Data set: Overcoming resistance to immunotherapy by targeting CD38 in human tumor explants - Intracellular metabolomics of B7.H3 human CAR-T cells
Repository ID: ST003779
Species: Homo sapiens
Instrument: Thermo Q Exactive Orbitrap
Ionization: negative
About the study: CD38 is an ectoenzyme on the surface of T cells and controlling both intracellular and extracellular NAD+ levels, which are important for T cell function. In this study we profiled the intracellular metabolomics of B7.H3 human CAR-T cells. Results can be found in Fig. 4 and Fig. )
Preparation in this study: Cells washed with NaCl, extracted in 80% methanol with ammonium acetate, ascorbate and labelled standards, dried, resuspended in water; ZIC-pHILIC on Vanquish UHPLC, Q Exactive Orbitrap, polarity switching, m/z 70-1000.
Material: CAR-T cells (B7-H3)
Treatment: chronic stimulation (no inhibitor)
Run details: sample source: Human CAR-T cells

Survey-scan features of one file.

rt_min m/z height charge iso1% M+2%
11.80 320.895 1.8e5 - - -
11.80 290.099 1.8e5 - - -
11.80 386.986 1.7e5 - - -
11.80 228.931 1.7e5 - - -
11.80 259.920 1.7e5 - - -
11.80 140.035 1.6e5 - - -
11.80 328.924 1.5e5 - - -
11.82 76.970 1.4e6 - - -
11.82 187.024 6.6e5 - - -
11.82 113.024 5.0e5 - - -
11.82 85.029 3.9e5 - - -
11.82 231.014 3.1e5 - - -
11.82 416.977 2.7e5 - - -
11.82 235.026 2.4e5 - - -
11.82 268.017 2.0e5 - - -
11.82 267.035 1.9e5 - - -
11.82 380.905 1.8e5 - - -
11.82 232.992 1.8e5 - - -
11.82 381.078 1.8e5 - - -
11.82 188.020 1.6e5 - - -
11.82 94.993 1.5e5 - - -
11.82 173.026 1.5e5 - - -
11.82 292.891 1.5e5 - - -
11.84 133.014 8.8e5 - - -
11.84 468.958 7.7e5 1 17 9
11.84 157.014 7.5e5 - - -
11.84 269.013 6.5e5 - - -
11.84 251.003 3.4e5 - - -
11.84 494.954 2.5e5 - - -
11.84 168.981 2.4e5 - - -
11.84 279.035 2.2e5 - - -
11.84 397.970 1.8e5 - - -
11.84 154.014 1.7e5 - - -
11.84 467.961 1.6e5 - - -
11.84 310.901 1.6e5 - - -
11.84 360.970 1.6e5 - - -
11.84 154.998 1.5e5 - - -
11.84 318.094 1.5e5 - - -
11.84 132.030 1.5e5 - - -
11.86 340.930 4.5e5 - - -
11.86 262.952 4.4e5 - - -
11.86 204.014 4.2e5 - - -
11.86 398.967 3.5e5 - - -
11.86 174.004 2.9e5 - - -
11.86 166.975 2.5e5 - - -
11.86 126.019 2.1e5 - - -
11.86 180.538 1.5e5 - - -
11.86 163.051 1.5e5 - - -
11.88 150.962 2.8e5 - - -
11.90 345.057 1.3e6 1 14 7
11.90 363.068 4.7e5 1 16 -
11.90 301.067 3.7e5 - - -
11.90 229.082 3.3e5 - - -
11.90 277.017 2.2e5 - - -
11.90 364.051 1.7e5 - - -
11.90 151.051 1.5e5 - - -
11.90 142.014 1.5e5 - - -
11.92 308.072 8.0e5 2 25 -
11.92 197.957 6.7e5 - - -
11.92 321.007 4.9e5 - - -
11.92 303.999 4.8e5 - - -
11.92 400.983 2.7e5 - - -
11.92 89.010 2.0e5 - - -
11.92 397.983 1.8e5 - - -
11.92 410.985 1.4e5 - - -
11.94 306.014 1.3e6 - - -
11.94 611.145 1.0e6 1 27 15
11.94 263.021 5.5e5 - - -
11.94 313.949 5.4e5 - - -
11.94 361.022 2.6e5 - - -
11.94 639.135 2.1e5 - - -
11.94 432.984 1.9e5 - - -
11.94 306.570 1.9e5 - - -
11.94 320.006 1.8e5 - - -
11.94 186.964 1.7e5 - - -
11.94 384.988 1.5e5 - - -
11.94 301.995 1.4e5 - - -
11.94 245.010 1.4e5 - - -
11.94 291.946 1.4e5 - - -
11.96 138.987 1.3e6 - - -
11.96 212.969 7.4e5 - - -
11.96 614.149 5.8e5 1 23 26
11.96 114.984 5.2e5 - - -
11.96 504.927 5.1e5 1 31 -
11.96 216.939 2.8e5 - - -
11.96 186.969 2.6e5 - - -
11.96 588.074 2.6e5 - - -
11.96 332.956 2.2e5 - - -
11.96 410.933 2.2e5 - - -
11.96 400.926 2.1e5 - - -
11.96 284.953 2.0e5 - - -
11.96 312.929 2.0e5 - - -
11.96 402.890 1.7e5 - - -
11.96 284.961 1.5e5 - - -
11.96 328.916 1.5e5 - - -
11.98 281.960 1.3e6 - - -
11.98 300.913 1.2e6 - - -
11.98 314.945 1.1e6 - - -
11.98 226.931 1.1e6 - - -
11.98 128.968 8.1e5 1 14 15
11.98 131.998 7.9e5 - - -
11.98 202.941 7.1e5 - - -
11.98 203.983 5.9e5 - - -
11.98 233.010 5.3e5 - - -
11.98 236.968 4.3e5 - - -
11.98 594.925 4.3e5 1 26 -
11.98 402.924 4.3e5 1 21 -
11.98 200.952 4.2e5 - - -
11.98 308.953 3.8e5 - - -
11.98 120.976 3.7e5 - - -
11.98 454.870 3.4e5 - - -
11.98 149.954 3.3e5 - - -
11.98 263.949 2.8e5 - - -
11.98 178.983 2.7e5 - - -
11.98 158.009 2.6e5 - - -
11.98 424.906 2.3e5 - - -
11.98 235.972 2.2e5 - - -
11.98 288.936 1.9e5 - - -
11.98 264.055 1.8e5 - - -
11.98 342.923 1.7e5 - - -
11.98 292.944 1.6e5 - - -
11.98 420.900 1.6e5 - - -
11.98 119.980 1.5e5 - - -
12.00 221.938 1.1e6 - - -
12.00 264.946 1.0e6 - - -
12.00 191.965 3.6e5 - - -
12.00 283.956 2.9e5 - - -
12.00 96.985 2.6e5 - - -
12.00 126.944 2.5e5 - - -
12.00 238.949 2.4e5 - - -
12.00 261.005 2.2e5 - - -
12.00 498.877 2.2e5 - - -
12.00 277.000 1.8e5 - - -
12.02 192.961 1.4e6 - - -
12.02 251.961 4.6e5 2 24 -
12.02 244.971 3.4e5 - - -
12.02 137.991 3.2e5 - - -
12.02 289.000 3.0e5 - - -
12.02 446.900 2.7e5 - - -
12.02 322.949 2.7e5 - - -
12.02 88.979 1.8e5 - - -
12.02 113.988 1.8e5 - - -
12.02 504.943 1.7e5 - - -
12.02 148.967 1.6e5 - - -
12.02 128.980 1.6e5 - - -
12.04 312.942 1.4e6 - - -
12.04 271.937 1.2e6 1 25 -
12.04 347.919 8.4e5 - - -
12.04 402.994 3.4e5 - - -
12.04 440.893 1.9e5 - - -
12.04 333.026 1.8e5 - - -
12.04 315.945 1.7e5 - - -
12.04 88.997 1.5e5 - - -
12.04 427.893 1.4e5 - - -
12.06 76.970 1.4e6 - - -
12.06 392.923 9.6e5 1 25 12
12.06 272.935 8.3e5 - - -
12.06 424.919 7.5e5 1 12 -
12.06 88.992 3.1e5 - - -
12.06 536.897 3.0e5 - - -
12.06 390.035 1.9e5 - - -
12.06 488.910 1.8e5 - - -
12.06 664.849 1.8e5 - - -
12.08 211.971 9.7e5 - - -
12.08 391.032 7.0e5 - - -
12.08 88.991 5.4e5 - - -
12.08 391.926 4.9e5 - - -
12.08 88.986 4.2e5 - - -
12.08 469.903 3.7e5 - - -
12.08 648.875 3.6e5 - - -
12.08 199.953 3.1e5 - - -
12.08 443.907 3.1e5 - - -
12.08 334.924 1.5e5 - - -
12.10 444.903 1.1e6 1 25 -
12.10 442.016 6.8e5 1 12 -
12.10 470.900 6.4e5 1 27 15
12.10 384.937 2.3e5 - - -
12.10 548.877 2.1e5 1 35 -
12.10 123.902 1.8e5 - - -
12.10 425.897 1.5e5 - - -
12.12 96.969 1.2e6 - - -
12.12 426.893 5.4e5 - - -
12.12 340.930 4.0e5 1 13 -
12.12 150.962 3.0e5 - - -
12.12 185.009 1.8e5 - - -
12.12 244.928 1.5e5 - - -
12.14 262.952 4.4e5 - - -
12.14 142.998 2.8e5 - - -
12.14 370.898 1.7e5 - - -
12.16 111.008 8.8e5 - - -
12.16 204.998 5.4e5 - - -
12.16 208.937 3.5e5 - - -
12.16 216.934 1.6e5 - - -
12.18 217.035 1.2e6 1 10 -
12.18 135.030 9.0e5 - - -
12.18 118.942 7.9e5 - - -
12.18 275.040 4.3e5 - - -
12.18 351.037 2.9e5 - - -
12.18 389.984 2.5e5 - - -
12.18 203.056 1.9e5 - - -
12.18 94.993 1.7e5 - - -
12.19 272.040 1.2e6 1 12 -
12.19 293.051 1.1e6 1 13 -
12.19 216.909 5.6e5 - - -
12.19 252.914 4.7e5 - - -
12.19 140.983 3.5e5 - - -
12.19 174.937 3.1e5 - - -
12.19 218.944 2.7e5 - - -
12.19 194.927 2.6e5 - - -
12.19 348.902 1.7e5 - - -
12.19 206.030 1.5e5 - - -
12.19 339.055 1.5e5 - - -
12.21 133.014 8.2e5 - - -
12.21 99.008 4.3e5 - - -
12.21 138.970 2.6e5 - - -
12.21 98.956 2.5e5 - - -
12.21 270.925 1.8e5 - - -
12.23 85.029 4.2e5 - - -
12.23 449.951 3.0e5 - - -
12.23 158.934 2.0e5 - - -
12.25 450.947 1.2e6 1 23 10
12.25 338.988 8.3e5 1 10 -
12.25 528.924 1.9e5 - - -
12.25 191.008 1.8e5 - - -
12.25 212.989 1.6e5 - - -
12.27 217.016 1.4e5 - - -
12.31 481.976 9.3e5 1 14 -
12.31 87.008 9.3e5 - - -
12.31 233.030 4.2e5 - - -
12.31 115.003 2.5e5 - - -
12.33 251.469 3.4e5 2 20 -
12.33 503.943 2.3e5 - - -
12.33 259.920 1.8e5 - - -
12.35 305.062 2.1e5 - - -
12.39 87.008 7.2e5 - - -
12.39 170.993 4.9e5 - - -
12.39 127.003 4.8e5 - - -
12.39 387.056 4.7e5 1 23 -
12.39 257.924 2.7e5 - - -
12.39 205.035 2.2e5 - - -
12.39 302.927 1.7e5 - - -
12.41 388.965 5.6e5 1 13 -
12.41 216.981 3.5e5 - - -
12.41 215.019 2.5e5 - - -
12.41 604.069 1.9e5 - - -
12.41 318.046 1.8e5 - - -
12.41 309.046 1.6e5 - - -
12.43 163.024 8.0e5 1 7 -
12.43 310.988 7.5e5 - - -
12.43 177.004 7.4e5 - - -
12.43 358.955 3.2e5 - - -
12.43 309.991 2.2e5 - - -
12.43 103.999 1.6e5 - - -
12.45 280.977 3.4e5 - - -
12.47 361.052 2.0e5 - - -
12.47 429.067 1.5e5 - - -
12.49 365.036 7.6e5 1 13 -
12.49 360.068 2.4e5 - - -
12.51 277.056 6.8e5 1 12 -
12.51 337.041 5.3e5 1 11 -
12.51 468.958 1.7e5 - - -
12.51 277.019 1.6e5 - - -
12.51 229.035 1.6e5 - - -
12.51 279.035 1.5e5 - - -
12.53 381.048 8.3e5 1 13 -
12.53 145.014 4.6e5 - - -
12.53 453.088 3.4e5 1 16 -
12.53 181.014 3.2e5 - - -
12.53 131.082 2.5e5 - - -
12.53 380.052 2.2e5 - - -
12.53 199.024 2.1e5 - - -
12.53 201.040 2.0e5 - - -
12.53 391.051 1.8e5 - - -
12.53 273.882 1.7e5 - - -
12.53 247.045 1.6e5 - - -
12.53 187.024 1.5e5 - - -
12.55 245.030 1.9e5 - - -
12.55 449.057 1.4e5 - - -
12.57 161.009 2.6e5 - - -
12.61 335.061 4.1e5 - - -
12.61 382.062 3.7e5 - - -
12.61 124.988 2.3e5 - - -
12.61 197.009 2.0e5 - - -
12.63 307.030 2.2e5 - - -
12.63 263.040 2.0e5 - - -
12.63 206.030 2.0e5 - - -
12.65 331.030 6.7e5 1 14 -
12.65 363.037 3.9e5 - - -
12.65 247.009 3.0e5 - - -
12.65 493.063 1.5e5 - - -
12.67 358.041 4.7e5 1 18 -
12.67 349.041 2.7e5 - - -
12.67 303.035 2.3e5 - - -
12.69 291.035 3.5e5 - - -
12.69 273.025 2.9e5 - - -
12.69 170.997 2.5e5 - - -
12.69 421.062 1.5e5 - - -
12.69 360.057 1.4e5 - - -
12.69 286.911 1.4e5 - - -
12.73 208.934 3.3e5 - - -
12.75 318.023 2.2e5 - - -
12.75 301.020 2.0e5 - - -
12.75 422.087 2.0e5 - - -
12.75 276.982 1.9e5 - - -
12.75 210.931 1.6e5 - - -
12.75 335.025 1.5e5 - - -
12.77 354.960 2.0e5 - - -
12.79 195.905 2.5e5 - - -
12.81 259.045 8.5e5 1 11 -
12.81 272.883 7.3e5 - - -
12.81 154.965 2.9e5 - - -
12.81 135.945 2.3e5 - - -
12.81 289.020 2.3e5 - - -
12.81 361.041 2.0e5 - - -
12.85 359.025 1.1e6 1 15 -
12.85 281.051 6.1e5 - - -
12.85 182.993 2.1e5 - - -
12.85 201.004 2.0e5 - - -
12.85 343.030 1.5e5 - - -
12.87 357.010 5.2e5 1 18 -
12.87 251.040 1.4e5 - - -
12.91 307.064 3.6e5 - - -
12.91 115.999 2.2e5 - - -
12.93 169.014 2.8e5 - - -
12.95 238.967 3.9e5 - - -
12.95 446.902 1.9e5 - - -
12.95 94.993 1.8e5 - - -
12.97 134.993 1.8e5 - - -
12.99 261.025 1.3e6 1 11 -
12.99 521.982 8.1e5 1 13 6
12.99 543.950 4.4e5 1 24 15
13.01 271.472 2.4e5 - - -
13.01 189.040 2.0e5 - - -
13.01 298.020 1.9e5 - - -
13.04 116.978 2.1e5 - - -
13.04 138.965 1.9e5 - - -
13.06 368.925 2.0e5 - - -
13.06 116.986 1.6e5 - - -
13.08 116.987 2.0e5 - - -
13.14 94.993 2.0e5 - - -
13.16 381.031 6.5e5 1 14 -
13.18 116.978 1.9e5 - - -
13.30 361.041 3.7e5 1 16 -
13.30 149.027 2.2e5 - - -
13.32 240.053 5.7e5 - - -
13.36 321.046 4.4e5 1 15 -
13.38 213.004 1.8e5 - - -
13.38 238.870 1.5e5 - - -
13.40 231.014 1.2e6 1 10 -
13.40 159.030 9.0e5 1 8 -
13.42 187.996 2.3e5 - - -
13.42 366.927 1.8e5 - - -
13.44 95.980 8.6e5 - - -
13.44 204.999 8.3e5 1 9 -
13.44 99.009 3.9e5 - - -
13.44 245.030 2.3e5 - - -
13.44 240.870 1.9e5 - - -
13.48 288.949 5.3e5 - - -
13.52 161.009 8.8e5 - - -
13.52 98.967 2.6e5 - - -
13.54 124.988 8.6e5 - - -
13.54 285.025 1.4e5 - - -
13.56 349.041 1.8e5 - - -
13.58 145.098 6.1e5 1 6 -
13.58 185.009 2.6e5 - - -
13.60 153.112 1.4e6 - - -
13.60 94.993 2.4e5 - - -
13.60 303.035 2.1e5 - - -
13.60 319.063 1.7e5 - - -
13.62 327.077 4.2e5 1 10 -
13.62 277.020 4.0e5 1 13 -
13.62 103.003 2.2e5 - - -
13.66 233.030 4.6e5 1 10 -
13.67 217.035 6.5e5 1 10 -
13.67 279.035 2.0e5 - - -
13.69 240.051 4.9e5 1 12 -
13.71 424.035 1.9e5 1 17 -
13.73 502.012 2.4e5 1 33 -
13.73 342.044 1.9e5 - - -
13.73 170.993 1.5e5 - - -
13.75 292.977 8.8e5 1 7 -
13.75 145.014 8.1e5 1 6 -
13.75 115.003 5.2e5 - - -
13.75 117.019 2.9e5 - - -
13.75 291.981 2.2e5 - - -
13.75 369.958 1.8e5 - - -
13.75 448.932 1.7e5 - - -
13.77 370.955 7.9e5 1 13 6
13.77 94.993 2.7e5 - - -
13.87 198.988 2.4e5 - - -
13.89 390.981 3.6e5 1 17 -
13.89 319.030 2.2e5 - - -
13.89 380.905 1.9e5 - - -
13.89 335.025 1.7e5 - - -
13.93 192.069 1.8e5 - - -
13.93 275.040 1.7e5 - - -
13.93 299.004 1.4e5 - - -
13.95 241.964 1.6e5 - - -
14.01 234.921 1.7e5 - - -
14.03 301.050 2.3e5 - - -
